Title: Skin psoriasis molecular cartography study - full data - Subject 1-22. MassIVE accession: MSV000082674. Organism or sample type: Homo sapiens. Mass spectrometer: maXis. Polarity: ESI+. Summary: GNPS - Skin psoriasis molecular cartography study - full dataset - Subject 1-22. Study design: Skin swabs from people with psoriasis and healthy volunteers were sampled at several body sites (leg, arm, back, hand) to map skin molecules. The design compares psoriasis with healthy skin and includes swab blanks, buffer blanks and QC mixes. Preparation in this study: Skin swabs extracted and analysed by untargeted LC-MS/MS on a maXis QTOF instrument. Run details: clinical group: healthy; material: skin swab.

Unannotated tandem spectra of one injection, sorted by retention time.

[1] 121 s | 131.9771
86.094:999,
131.974:430,
116.005:314,
113.960:256

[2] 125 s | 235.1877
207.032:999,
199.090:899,
152.063:882,
229.988:816,
211.018:616

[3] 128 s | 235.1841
86.098:999,
173.077:671,
189.127:578,
215.998:547,
217.104:500,
194.947:266

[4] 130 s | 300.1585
300.158:999,
257.245:234,
240.240:175,
281.149:143,
107.082:113,
276.259:105,
227.023:97,
229.159:94,
263.232:94,
239.098:75,
279.096:73,
277.011:70,
298.061:67,
298.247:65,
119.080:48,
258.240:43

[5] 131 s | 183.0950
159.970:999,
141.957:285,
113.964:226,
165.089:158,
177.981:131,
131.976:103,
149.986:75,
179.979:53

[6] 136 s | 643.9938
644.001:999,
483.138:143,
229.006:132,
220.005:101,
312.947:94,
125.031:84,
436.889:84,
283.161:78,
287.946:73,
444.945:73,
416.841:61,
273.066:59,
638.221:59

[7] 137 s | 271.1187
271.117:999,
252.050:188,
190.874:122,
228.116:122,
234.059:76,
253.178:69,
250.091:31

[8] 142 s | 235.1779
235.177:999,
86.095:252,
203.030:137,
217.104:41

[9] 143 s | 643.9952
434.821:999,
455.962:619,
416.969:366,
413.917:281,
420.167:267,
467.846:253,
210.951:225

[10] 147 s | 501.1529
501.157:999,
183.111:137,
157.042:128,
373.909:117,
219.063:108,
372.005:106,
321.207:91,
317.091:77,
244.061:71,
301.113:69,
441.308:69,
345.240:62,
325.005:55

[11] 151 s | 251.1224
251.124:999,
151.041:187,
175.119:179,
193.096:150,
197.124:148,
222.959:96,
234.079:91,
206.976:80,
228.032:52

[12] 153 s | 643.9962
281.099:999,
390.994:892,
368.913:815,
431.389:799,
465.825:799,
392.923:661,
182.054:584,
391.035:584,
366.035:508,
549.189:508,
541.912:431,
611.265:415,
481.151:384,
520.966:308,
635.135:215,
552.002:184

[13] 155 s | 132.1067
86.098:999,
97.992:257

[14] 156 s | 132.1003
132.103:999,
86.099:240,
92.535:54

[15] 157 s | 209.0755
209.079:999,
85.962:135,
116.081:133,
191.071:129,
194.991:83,
125.988:70,
131.079:49,
143.992:45

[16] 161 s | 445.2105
265.145:999,
247.133:628,
267.151:348,
229.124:283,
211.098:233,
266.148:210,
172.083:204,
230.124:200,
308.873:197,
248.133:171,
359.240:164,
399.129:161,
111.042:148,
199.116:148,
425.006:148,
192.070:131,
331.215:115,
283.042:112,
429.289:92,
390.863:59,
298.362:46

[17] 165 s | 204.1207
158.119:999,
177.016:220,
204.124:217,
175.080:175,
174.984:144,
115.074:62

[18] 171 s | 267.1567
267.155:999,
249.113:968,
187.073:229,
250.116:183,
209.089:165,
200.116:153,
237.112:153,
188.080:150,
175.989:125,
264.858:113,
173.057:55,
192.024:55

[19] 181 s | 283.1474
265.133:999,
141.092:885,
123.038:721,
223.095:632,
266.180:632,
267.161:607,
225.111:556,
237.028:506,
109.067:480,
240.021:455,
265.176:455,
161.089:443,
252.161:152

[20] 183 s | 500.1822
181.051:999,
343.103:618,
344.112:232,
231.063:171,
182.047:131,
426.201:129,
291.144:117,
227.085:113,
199.054:108,
386.029:108,
333.055:101,
345.099:99,
396.913:95,
401.123:90,
410.263:88,
332.078:86,
444.875:77,
497.248:54,
230.898:41,
357.192:41

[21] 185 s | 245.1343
245.137:999,
97.027:250,
187.002:211,
194.057:205,
153.056:153,
229.098:141,
181.120:138,
169.078:129,
202.968:111,
203.956:84,
163.171:54,
231.751:39

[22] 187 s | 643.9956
399.193:999,
490.159:890,
311.157:878,
339.145:853,
132.103:707,
382.716:707,
376.855:694,
585.174:682,
371.956:548,
404.149:512,
568.834:512,
507.946:463,
389.117:414,
583.162:414,
197.082:402,
226.116:402,
437.175:390,
273.002:378,
176.989:366,
523.144:354,
508.736:292,
396.027:268,
404.886:256,
147.100:244,
642.242:232

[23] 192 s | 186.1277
163.112:999,
186.131:814,
145.108:216,
164.121:189,
181.947:131,
167.105:118,
181.119:108,
83.084:104,
182.133:104,
128.947:97,
168.111:70

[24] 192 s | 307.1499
307.154:999,
279.088:300,
126.027:216,
290.146:199,
231.158:190,
241.097:135,
249.111:131,
291.180:55

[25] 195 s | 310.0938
237.093:999,
211.074:703,
221.102:600,
209.045:559,
202.048:519,
163.110:480,
243.058:480,
238.106:455,
249.090:416,
237.024:399,
219.079:376,
193.079:352,
189.042:336,
247.074:336,
237.884:320,
263.101:320,
251.097:288,
205.058:264,
293.123:264,
183.081:216,
284.747:168,
275.104:128

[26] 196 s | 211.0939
193.164:999,
209.078:811,
167.066:710,
84.072:347,
132.149:261

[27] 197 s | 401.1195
401.118:999,
303.114:155,
333.203:150,
256.994:139,
399.114:131,
177.016:128,
283.020:128,
226.916:107,
330.112:104,
307.189:88,
368.129:85,
373.954:67,
192.069:29

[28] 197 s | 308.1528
266.156:999,
212.996:889,
308.156:766,
81.068:711,
195.101:657,
202.890:616,
239.023:547,
235.096:246

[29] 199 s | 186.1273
163.117:999,
181.127:390,
101.057:228,
181.947:211,
79.021:208,
145.105:199,
140.991:156,
95.085:139,
164.123:133,
114.967:113,
125.098:107,
163.941:49

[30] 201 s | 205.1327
205.134:999,
178.113:207,
179.123:207,
187.126:164,
196.127:55

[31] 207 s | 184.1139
184.116:999,
161.097:661,
163.112:204,
162.103:166,
179.104:122,
157.142:86,
131.973:69,
125.061:60,
83.083:56,
141.955:56,
144.085:49,
95.003:48,
162.008:48,
95.014:47,
143.084:46,
127.094:42,
97.971:37,
180.119:31

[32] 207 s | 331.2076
331.206:999,
297.208:241,
165.075:216,
329.187:138,
177.124:120,
225.114:120,
270.141:100,
285.104:83,
182.947:55,
256.116:53

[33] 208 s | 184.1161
184.116:999,
161.100:816,
159.968:483,
179.110:263,
163.120:214,
131.981:134,
177.979:127,
143.084:98,
162.101:92,
152.046:91,
141.966:87,
166.094:87,
181.133:87,
144.002:75,
95.013:65,
179.974:65,
77.006:63,
113.968:59,
178.997:59,
180.113:58

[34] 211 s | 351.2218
219.158:999,
137.135:736,
224.943:714,
293.140:702,
235.078:593,
274.138:560,
184.132:461,
237.108:461,
251.125:428,
159.119:384,
327.057:362

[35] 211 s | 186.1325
163.113:999,
164.117:216,
145.106:170,
167.105:108,
181.105:90,
179.949:82,
165.115:46

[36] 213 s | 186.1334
163.115:999,
181.126:441,
145.103:135,
162.003:82,
164.121:79,
135.079:66,
182.120:63,
127.093:49,
149.133:46,
181.949:46

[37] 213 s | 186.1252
163.113:999,
164.116:315,
181.128:238,
145.103:129,
84.952:122,
127.093:107,
140.105:99,
141.092:97,
146.963:95,
118.074:77,
123.118:51

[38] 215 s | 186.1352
163.115:999,
181.123:380,
167.105:151,
145.110:124,
164.117:113,
93.035:108,
121.072:105,
117.978:90,
112.034:88,
146.107:80,
182.127:77,
175.969:69,
100.061:64,
99.061:60,
161.100:47

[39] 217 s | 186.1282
163.114:999,
186.130:833,
181.130:205,
145.101:128,
107.052:97,
125.037:82,
128.097:71,
97.046:65,
118.070:62,
167.113:61,
169.082:55,
135.079:51,
182.128:48,
164.905:47,
182.011:47,
127.094:46,
164.116:41

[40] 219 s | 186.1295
186.131:999,
163.113:840,
181.125:559,
145.104:185,
164.119:161,
93.037:141,
127.097:77,
138.992:73,
161.090:73,
138.007:61,
113.046:60,
169.974:58,
116.975:57,
79.021:53,
182.132:39,
184.117:34
